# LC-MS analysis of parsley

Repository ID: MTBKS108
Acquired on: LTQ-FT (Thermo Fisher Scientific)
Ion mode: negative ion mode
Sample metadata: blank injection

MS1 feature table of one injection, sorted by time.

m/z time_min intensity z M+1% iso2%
690.5945 37.11 7.6e2 - - -
581.5523 37.15 9.3e2 - - -
690.6064 37.24 8.1e2 - - -
526.1843 37.28 9.7e2 - - -
736.6550 37.28 7.4e2 - - -
480.4278 37.28 7.3e2 - - -
526.1781 37.33 1.3e3 - - -
650.0108 37.46 1.2e3 - - -
649.9661 37.59 1.0e3 - - -
613.8577 37.59 8.2e2 - - -
581.5749 37.71 9.8e2 - - -
526.1889 37.71 9.1e2 - - -
650.0006 37.80 1.1e3 - - -
1381.2063 37.80 8.6e2 - - -
613.8862 37.80 8.1e2 - - -
581.6081 37.89 1.2e3 - - -
650.0260 37.89 1.1e3 - - -
526.2177 37.89 1.1e3 - - -
480.4593 37.89 8.0e2 - - -
526.2012 37.97 1.1e3 - - -
736.6752 37.97 8.9e2 - - -
480.4456 37.97 8.1e2 - - -
480.4394 38.18 9.0e2 - - -
1381.2213 38.18 8.7e2 - - -
581.5838 38.23 1.4e3 - - -
650.0003 38.23 1.3e3 - - -
690.6254 38.23 8.5e2 - - -
736.6660 38.27 9.6e2 - - -
613.8904 38.32 9.0e2 - - -
581.5707 38.41 1.2e3 - - -
649.9898 38.41 1.1e3 - - -
526.1855 38.41 1.1e3 - - -
480.4310 38.41 8.1e2 - - -
581.6012 38.49 1.1e3 - - -
736.6521 38.54 8.3e2 - - -
650.0035 38.71 1.0e3 - - -
581.5738 38.75 1.0e3 - - -
581.5933 38.79 1.2e3 - - -
736.6764 38.83 9.2e2 - - -
1381.2430 38.83 8.8e2 - - -
526.2093 38.87 1.1e3 - - -
526.2024 38.92 1.2e3 - - -
650.0138 38.92 1.1e3 - - -
480.4480 38.92 8.5e2 - - -
613.9038 38.92 8.2e2 - - -
581.5822 39.04 1.3e3 - - -
1104.9815 39.04 7.3e2 - - -
526.1946 39.08 1.3e3 - - -
650.0020 39.08 1.3e3 - - -
613.8913 39.08 9.0e2 - - -
480.4358 39.08 8.9e2 - - -
690.6304 39.08 8.2e2 - - -
552.5039 39.08 7.1e2 - - -
613.9120 39.13 8.2e2 - - -
581.6008 39.16 1.3e3 - - -
650.0277 39.16 1.0e3 - - -
480.4532 39.16 8.4e2 - - -
736.6950 39.16 7.8e2 - - -
581.6083 39.29 1.1e3 - - -
526.2165 39.29 1.0e3 - - -
480.4599 39.29 8.5e2 - - -
581.6196 39.34 1.2e3 - - -
526.2270 39.34 9.5e2 - - -
480.4687 39.34 7.3e2 - - -
613.8974 39.39 8.0e2 - - -
736.6871 39.39 7.5e2 - - -
650.0019 39.51 1.1e3 - - -
480.4387 39.51 9.5e2 - - -
552.5100 39.51 7.2e2 - - -
480.4304 39.63 9.5e2 - - -
690.6124 39.67 7.1e2 - - -
581.5795 39.72 1.3e3 - - -
526.1869 39.72 1.3e3 - - -
613.8874 39.72 8.0e2 - - -
736.6638 39.80 7.2e2 - - -
649.9798 39.93 1.2e3 - - -
526.1767 39.97 1.2e3 - - -
581.5616 39.97 1.2e3 - - -
613.8697 40.10 8.6e2 - - -
526.1615 40.14 1.1e3 - - -
581.5464 40.14 1.1e3 - - -
649.9621 40.14 1.1e3 - - -
736.6219 40.14 8.6e2 - - -
480.4131 40.14 7.0e2 - - -
690.6194 40.18 7.9e2 - - -
1104.9760 40.18 7.4e2 - - -
649.9899 40.27 1.2e3 - - -
1381.1993 40.27 8.9e2 - - -
849.9927 40.27 7.1e2 - - -
650.0003 40.32 9.6e2 - - -
526.1968 40.32 9.0e2 - - -
736.6571 40.32 8.1e2 - - -
581.5710 40.35 1.3e3 - - -
613.8801 40.50 1.0e3 - - -
581.6030 40.66 1.1e3 - - -
526.2112 40.66 9.7e2 - - -
690.6286 40.66 8.0e2 - - -
581.5901 40.72 1.4e3 - - -
650.0088 40.72 1.3e3 - - -
526.2007 40.72 1.3e3 - - -
